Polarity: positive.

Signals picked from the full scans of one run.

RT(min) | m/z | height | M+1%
1.24 | 406.978 | 6.1e1 | -
1.24 | 110.007 | 6.0e1 | -
1.24 | 317.967 | 3.2e1 | -
1.24 | 299.070 | 3.1e1 | -
1.25 | 271.967 | 1.0e2 | -
1.25 | 149.931 | 4.5e1 | -
1.25 | 298.075 | 3.2e1 | -
1.25 | 386.836 | 3.0e1 | -
1.26 | 142.985 | 5.9e1 | -
1.27 | 147.930 | 4.8e1 | -
1.29 | 186.974 | 1.2e2 | -
1.29 | 297.076 | 8.5e1 | -
1.29 | 114.955 | 8.8e1 | -
1.29 | 128.949 | 5.0e1 | -
1.29 | 396.978 | 3.4e1 | -
1.29 | 160.950 | 3.0e1 | -
1.30 | 481.946 | 1.3e2 | -
1.30 | 171.987 | 3.8e1 | -
1.31 | 277.023 | 6.6e1 | -
1.31 | 445.997 | 3.8e1 | -
1.31 | 480.939 | 3.4e1 | -
1.32 | 169.032 | 7.7e1 | -
1.32 | 177.047 | 5.0e1 | -
1.32 | 187.976 | 3.5e1 | -
1.34 | 142.988 | 6.8e1 | -
1.34 | 223.056 | 3.6e1 | -
1.36 | 117.960 | 6.1e1 | -
1.36 | 382.836 | 3.3e1 | -
1.39 | 149.934 | 4.3e1 | -
1.39 | 125.966 | 4.2e1 | -
1.40 | 150.055 | 1.2e2 | -
1.40 | 101.963 | 1.2e2 | -
1.40 | 201.958 | 5.8e1 | -
1.40 | 383.835 | 3.2e1 | -
1.40 | 139.983 | 7.2e1 | -
1.40 | 230.978 | 4.0e1 | -
1.40 | 104.048 | 3.1e1 | -
1.41 | 133.029 | 6.6e1 | -
1.41 | 140.949 | 3.5e1 | -
1.42 | 281.046 | 5.9e1 | -
1.42 | 223.060 | 3.5e1 | -
1.42 | 204.958 | 3.1e1 | -
1.43 | 271.967 | 4.7e1 | -
1.44 | 162.019 | 4.0e1 | -
1.45 | 233.053 | 7.7e1 | -
1.45 | 393.977 | 6.1e1 | -
1.45 | 330.108 | 3.0e1 | -
1.45 | 117.957 | 5.6e1 | -
1.45 | 251.064 | 4.2e1 | -
1.45 | 100.506 | 4.1e1 | -
1.45 | 311.086 | 3.7e1 | -
1.46 | 186.976 | 1.2e2 | -
1.46 | 340.072 | 1.1e2 | -
1.46 | 482.097 | 8.7e1 | 30
1.46 | 116.953 | 4.1e1 | -
1.46 | 177.051 | 3.5e1 | -
1.48 | 441.977 | 5.9e1 | -
1.48 | 382.831 | 3.1e1 | -
1.49 | 294.954 | 1.2e2 | -
1.50 | 438.966 | 1.1e2 | -
1.50 | 138.999 | 8.3e1 | -
1.50 | 296.948 | 5.0e1 | -
1.51 | 442.966 | 1.3e2 | -
1.51 | 482.092 | 1.2e2 | -
1.51 | 287.965 | 9.8e1 | -
1.51 | 393.973 | 9.6e1 | -
1.51 | 201.955 | 5.8e1 | -
1.51 | 454.984 | 3.9e1 | -
1.51 | 570.847 | 3.3e1 | -
1.51 | 111.007 | 3.0e1 | -
1.51 | 437.961 | 1.1e2 | -
1.51 | 129.016 | 1.1e2 | -
1.51 | 157.974 | 4.3e1 | -
1.51 | 123.050 | 4.2e1 | -
1.51 | 157.010 | 3.4e1 | -
1.51 | 271.963 | 3.3e1 | -
1.51 | 426.968 | 3.3e1 | -
1.53 | 443.976 | 6.1e1 | -
1.53 | 424.960 | 4.0e1 | -
1.55 | 682.983 | 5.6e1 | -
1.55 | 281.047 | 4.2e1 | -
1.56 | 361.942 | 1.2e2 | -
1.56 | 378.972 | 4.6e1 | -
1.56 | 683.995 | 4.1e1 | -
1.56 | 215.009 | 5.7e1 | -
1.56 | 230.983 | 5.3e1 | -
1.56 | 456.836 | 3.6e1 | -
1.56 | 380.969 | 3.3e1 | -
1.57 | 130.046 | 5.9e1 | -
1.57 | 145.044 | 3.4e1 | -
1.57 | 366.955 | 3.0e1 | -
1.58 | 292.985 | 7.5e1 | -
1.58 | 393.995 | 5.9e1 | -
1.58 | 281.045 | 4.5e1 | -
1.59 | 460.014 | 1.2e2 | -
1.59 | 229.966 | 5.4e1 | -
1.59 | 641.011 | 4.1e1 | -
1.60 | 475.996 | 1.2e2 | -
1.60 | 146.060 | 1.2e2 | -
1.60 | 252.967 | 8.2e1 | -
1.60 | 396.040 | 6.7e1 | -
1.60 | 639.016 | 6.6e1 | -
1.60 | 257.980 | 5.0e1 | -
1.60 | 931.004 | 4.2e1 | -
1.60 | 467.961 | 3.1e1 | -
1.61 | 497.959 | 1.3e2 | -
1.61 | 475.992 | 1.1e2 | -
1.61 | 251.959 | 9.5e1 | -
1.61 | 255.985 | 7.0e1 | -
1.61 | 970.966 | 5.6e1 | -
1.61 | 477.993 | 3.4e1 | -
1.61 | 184.013 | 3.3e1 | -
1.62 | 178.031 | 1.2e2 | -
1.62 | 416.003 | 6.9e1 | -
1.62 | 253.957 | 6.3e1 | -
1.62 | 455.835 | 5.8e1 | -
1.62 | 453.839 | 4.8e1 | -
1.62 | 197.040 | 3.9e1 | -
1.62 | 148.057 | 3.6e1 | -
1.62 | 969.961 | 3.0e1 | -
1.62 | 297.076 | 7.7e1 | -
1.63 | 127.034 | 3.0e1 | -
1.64 | 450.835 | 5.9e1 | -
1.65 | 449.837 | 3.6e1 | -
1.65 | 322.966 | 3.1e1 | -
1.66 | 169.972 | 1.0e2 | -
1.67 | 185.965 | 5.9e1 | -
1.67 | 139.988 | 4.5e1 | -
1.67 | 252.964 | 9.9e1 | -
1.67 | 446.884 | 3.9e1 | -
1.68 | 233.959 | 5.7e1 | -
1.68 | 454.835 | 5.1e1 | -
1.68 | 281.046 | 4.7e1 | -
1.68 | 306.954 | 4.2e1 | -
1.68 | 117.016 | 3.0e1 | -
1.69 | 171.968 | 5.0e1 | -
1.69 | 456.835 | 4.6e1 | -
1.69 | 451.835 | 3.8e1 | -
1.69 | 413.014 | 3.7e1 | -
1.69 | 137.961 | 3.4e1 | -
1.70 | 231.970 | 9.2e1 | -
1.70 | 185.969 | 8.4e1 | -
1.70 | 229.963 | 6.7e1 | -
1.70 | 214.965 | 6.0e1 | -
1.70 | 452.838 | 5.6e1 | -
1.71 | 224.967 | 8.2e1 | -
1.71 | 450.841 | 5.4e1 | -
1.71 | 183.960 | 4.5e1 | -
1.71 | 177.050 | 3.7e1 | -
1.71 | 223.057 | 3.6e1 | -
1.71 | 383.833 | 3.2e1 | -
1.71 | 128.950 | 3.1e1 | -
1.72 | 138.997 | 4.1e1 | -
1.73 | 277.060 | 6.8e1 | -
1.73 | 214.963 | 4.7e1 | -
1.74 | 142.990 | 6.4e1 | -
1.74 | 102.126 | 3.6e1 | -
1.75 | 186.978 | 1.0e2 | -
1.75 | 125.966 | 3.4e1 | -
1.75 | 298.083 | 3.1e1 | -
1.76 | 142.986 | 5.4e1 | -
1.77 | 341.028 | 6.1e1 | -
1.77 | 270.093 | 4.4e1 | -
1.78 | 382.833 | 4.3e1 | -
1.78 | 177.053 | 3.9e1 | -
1.78 | 223.062 | 3.3e1 | -
1.81 | 383.035 | 3.6e1 | -
1.82 | 130.964 | 4.2e1 | -
1.83 | 312.123 | 6.1e1 | -
1.84 | 289.971 | 6.7e1 | -
1.84 | 241.151 | 4.4e1 | -
1.84 | 482.099 | 3.8e1 | -
1.84 | 287.966 | 3.4e1 | -
1.84 | 188.975 | 3.2e1 | -
1.84 | 182.076 | 9.7e1 | -
1.84 | 173.981 | 6.9e1 | -
1.84 | 165.052 | 4.9e1 | -
1.84 | 189.954 | 3.2e1 | -
1.85 | 101.020 | 1.1e2 | -
1.85 | 173.984 | 8.0e1 | -
1.85 | 307.070 | 6.1e1 | -
1.85 | 292.970 | 4.1e1 | -
1.86 | 241.147 | 4.6e1 | -
1.88 | 142.988 | 5.9e1 | -
1.88 | 166.071 | 4.4e1 | -
1.90 | 382.835 | 4.1e1 | -
1.90 | 133.102 | 3.3e1 | -
1.90 | 178.988 | 3.3e1 | -
1.92 | 268.100 | 1.1e2 | -
1.92 | 185.980 | 3.3e1 | -
1.93 | 268.097 | 1.0e2 | -
1.94 | 384.836 | 4.2e1 | -
1.95 | 425.020 | 3.2e1 | -
1.96 | 509.974 | 8.4e1 | -
1.96 | 505.978 | 4.9e1 | -
1.96 | 160.077 | 4.2e1 | -
1.96 | 192.048 | 3.6e1 | -
1.97 | 147.937 | 6.3e1 | -
2.00 | 383.833 | 4.3e1 | -
2.01 | 128.948 | 5.9e1 | -
2.02 | 386.834 | 3.5e1 | -
2.03 | 142.987 | 6.4e1 | -
2.04 | 182.960 | 7.2e1 | -
2.04 | 140.031 | 3.4e1 | -
2.04 | 133.973 | 3.4e1 | -
2.04 | 149.020 | 3.2e1 | -
2.05 | 114.958 | 7.1e1 | -
2.05 | 147.933 | 5.9e1 | -
2.06 | 385.831 | 3.2e1 | -
2.06 | 130.964 | 6.3e1 | -
2.08 | 140.950 | 5.8e1 | -
2.09 | 139.984 | 7.9e1 | -
2.09 | 125.962 | 4.8e1 | -
2.10 | 382.829 | 4.6e1 | -
2.10 | 229.150 | 3.9e1 | -
2.11 | 180.084 | 1.2e2 | -
2.11 | 342.129 | 9.1e1 | -
2.11 | 149.930 | 5.2e1 | -
2.11 | 386.829 | 3.2e1 | -
2.13 | 297.073 | 4.5e1 | -
2.13 | 212.925 | 3.6e1 | -
2.14 | 403.915 | 8.7e1 | -
2.14 | 350.974 | 3.4e1 | -
2.15 | 240.921 | 1.3e2 | -
2.15 | 147.948 | 9.9e1 | -
2.15 | 258.930 | 8.3e1 | -
2.15 | 282.935 | 5.3e1 | -
2.15 | 170.963 | 5.1e1 | -
2.15 | 290.917 | 3.5e1 | -
2.15 | 385.835 | 3.5e1 | -
2.16 | 240.459 | 1.3e2 | -
2.16 | 372.897 | 1.1e2 | -
2.16 | 336.918 | 9.2e1 | 27
2.16 | 388.918 | 8.6e1 | -
2.16 | 289.011 | 7.6e1 | -
2.16 | 277.948 | 6.5e1 | -
2.16 | 335.913 | 4.5e1 | -
2.16 | 515.892 | 4.4e1 | -
2.16 | 427.923 | 3.9e1 | -
2.16 | 249.916 | 3.6e1 | -
2.16 | 525.920 | 3.1e1 | -
2.16 | 377.923 | 1.3e2 | -
2.16 | 197.925 | 1.2e2 | -
2.16 | 163.987 | 1.2e2 | -
2.16 | 142.295 | 1.1e2 | -
2.16 | 239.459 | 9.9e1 | -
2.16 | 142.356 | 8.9e1 | -
2.16 | 241.456 | 8.3e1 | -
2.16 | 294.928 | 6.9e1 | -
2.16 | 479.921 | 6.6e1 | -
2.16 | 366.952 | 6.6e1 | -
2.16 | 331.921 | 6.4e1 | -
2.16 | 215.458 | 6.1e1 | -
2.16 | 472.927 | 5.7e1 | -
2.16 | 481.916 | 5.1e1 | -
2.16 | 170.960 | 4.8e1 | -
2.16 | 301.967 | 3.7e1 | -
2.17 | 169.963 | 9.7e1 | -
2.17 | 399.917 | 5.9e1 | -
2.17 | 310.958 | 5.7e1 | -
2.17 | 507.957 | 5.4e1 | -
2.17 | 231.475 | 5.4e1 | 32
2.17 | 244.929 | 4.8e1 | -
2.17 | 423.928 | 4.6e1 | -
2.17 | 142.767 | 3.4e1 | -
2.17 | 311.953 | 3.2e1 | -
2.18 | 321.040 | 1.0e2 | -
2.18 | 524.946 | 4.8e1 | -
2.18 | 236.931 | 4.0e1 | -
2.19 | 149.935 | 5.6e1 | -
2.19 | 323.037 | 4.4e1 | -
2.20 | 382.825 | 4.7e1 | -
2.21 | 254.154 | 1.3e2 | -
2.22 | 177.051 | 4.7e1 | -
2.22 | 176.966 | 3.9e1 | -
2.22 | 384.833 | 4.5e1 | -
2.23 | 297.077 | 5.6e1 | -
2.26 | 128.949 | 6.6e1 | -
2.27 | 286.133 | 3.4e1 | -
2.27 | 380.829 | 4.1e1 | -
2.29 | 140.949 | 6.8e1 | -
2.31 | 138.976 | 8.7e1 | -
2.31 | 154.964 | 7.9e1 | -
2.31 | 386.832 | 3.7e1 | -
2.31 | 126.965 | 3.4e1 | -
2.33 | 209.040 | 8.0e1 | -
2.33 | 147.931 | 5.1e1 | -
2.34 | 321.082 | 8.0e1 | -
2.35 | 210.070 | 8.2e1 | -
2.35 | 154.962 | 7.3e1 | -
2.35 | 192.998 | 4.5e1 | -
2.36 | 321.087 | 1.1e2 | -
2.36 | 305.115 | 9.4e1 | -
2.36 | 100.958 | 3.0e1 | -
2.37 | 339.051 | 4.4e1 | -
2.38 | 182.960 | 7.0e1 | -
2.39 | 309.039 | 3.8e1 | -
2.40 | 355.044 | 8.5e1 | -
2.40 | 275.105 | 6.8e1 | -
2.40 | 142.006 | 3.4e1 | -
2.41 | 185.999 | 7.2e1 | -
2.41 | 306.034 | 4.2e1 | -
2.41 | 385.835 | 3.1e1 | -
2.42 | 182.963 | 7.1e1 | -
2.42 | 291.076 | 4.5e1 | -
2.43 | 524.212 | 3.3e1 | -
2.44 | 147.937 | 5.8e1 | -
2.49 | 196.055 | 5.6e1 | -
2.49 | 147.932 | 6.6e1 | -
2.49 | 100.074 | 3.2e1 | -
2.53 | 139.985 | 8.1e1 | -
2.55 | 385.832 | 3.3e1 | -
2.56 | 384.828 | 4.7e1 | -
2.57 | 383.831 | 4.1e1 | -
2.58 | 182.959 | 6.7e1 | -
2.58 | 297.075 | 4.8e1 | -
2.58 | 117.100 | 4.6e1 | -
2.59 | 256.037 | 5.5e1 | -
2.60 | 380.833 | 4.3e1 | -
2.60 | 372.997 | 3.9e1 | -
2.60 | 116.960 | 3.6e1 | -
2.61 | 281.049 | 3.0e1 | -
2.62 | 140.991 | 1.1e2 | -
2.65 | 138.976 | 9.5e1 | -
2.66 | 154.964 | 8.8e1 | -
2.66 | 139.986 | 7.3e1 | -
2.66 | 111.018 | 5.0e1 | -
2.66 | 433.120 | 4.7e1 | -
2.66 | 133.973 | 4.5e1 | -
2.69 | 119.959 | 3.1e1 | -
2.71 | 177.052 | 3.6e1 | -
2.71 | 140.952 | 8.6e1 | -
2.73 | 383.831 | 4.0e1 | -
2.74 | 137.962 | 6.3e1 | -
2.75 | 178.987 | 4.8e1 | -
2.77 | 142.987 | 5.7e1 | -
2.78 | 294.005 | 5.2e1 | -
2.78 | 456.052 | 3.6e1 | -
2.79 | 238.087 | 1.1e2 | -
2.79 | 319.121 | 1.1e2 | -
2.79 | 400.137 | 9.0e1 | -
2.79 | 534.015 | 6.7e1 | -
2.79 | 453.050 | 6.6e1 | -
2.79 | 295.999 | 4.2e1 | -
2.80 | 188.106 | 1.0e2 | -
2.82 | 140.992 | 1.0e2 | -
2.82 | 139.985 | 5.9e1 | -
2.82 | 386.836 | 3.7e1 | -
2.83 | 182.959 | 6.0e1 | -
2.84 | 355.065 | 1.2e2 | -
2.85 | 351.065 | 8.4e1 | -
2.85 | 193.014 | 6.5e1 | -
2.86 | 314.172 | 1.1e2 | -
2.86 | 125.963 | 5.5e1 | -
2.87 | 112.012 | 3.2e1 | -
2.88 | 114.956 | 4.8e1 | -
2.88 | 142.989 | 4.6e1 | -
2.88 | 140.949 | 7.4e1 | -
2.88 | 380.830 | 4.5e1 | -
2.91 | 248.966 | 8.9e1 | -
2.91 | 383.837 | 3.3e1 | -
2.92 | 289.988 | 1.3e2 | -
2.92 | 437.014 | 1.1e2 | -
2.92 | 157.973 | 9.5e1 | -
2.92 | 248.963 | 7.0e1 | -
2.92 | 439.003 | 6.5e1 | -
2.92 | 284.986 | 6.4e1 | -
2.92 | 159.967 | 5.0e1 | -
2.92 | 322.017 | 4.5e1 | -
2.92 | 280.988 | 3.8e1 | -
2.92 | 242.984 | 3.3e1 | -
2.92 | 201.964 | 3.3e1 | -
2.93 | 155.967 | 3.3e1 | -
2.96 | 386.833 | 4.3e1 | -
2.98 | 182.959 | 6.1e1 | -
3.01 | 140.949 | 8.1e1 | -
3.02 | 493.965 | 7.9e1 | -
3.03 | 495.964 | 4.3e1 | -
3.04 | 281.045 | 4.1e1 | -
3.04 | 623.862 | 3.9e1 | -
3.04 | 474.963 | 6.2e1 | -
3.04 | 316.938 | 4.4e1 | -
3.04 | 177.050 | 4.4e1 | -
3.04 | 470.964 | 4.2e1 | -
3.04 | 196.041 | 3.8e1 | -
3.04 | 103.056 | 3.5e1 | -
3.04 | 145.045 | 3.5e1 | -
3.05 | 398.013 | 1.1e2 | -
3.05 | 132.045 | 6.2e1 | -
3.05 | 449.977 | 5.1e1 | -
3.05 | 516.970 | 4.8e1 | 44
3.05 | 689.994 | 3.5e1 | 32
3.05 | 916.032 | 3.4e1 | -
3.06 | 382.832 | 4.3e1 | -
3.06 | 114.035 | 3.9e1 | -
3.07 | 250.141 | 4.5e1 | -
3.07 | 146.059 | 3.0e1 | -
3.08 | 347.122 | 8.5e1 | -
3.08 | 297.074 | 4.3e1 | -
3.08 | 818.106 | 4.0e1 | -
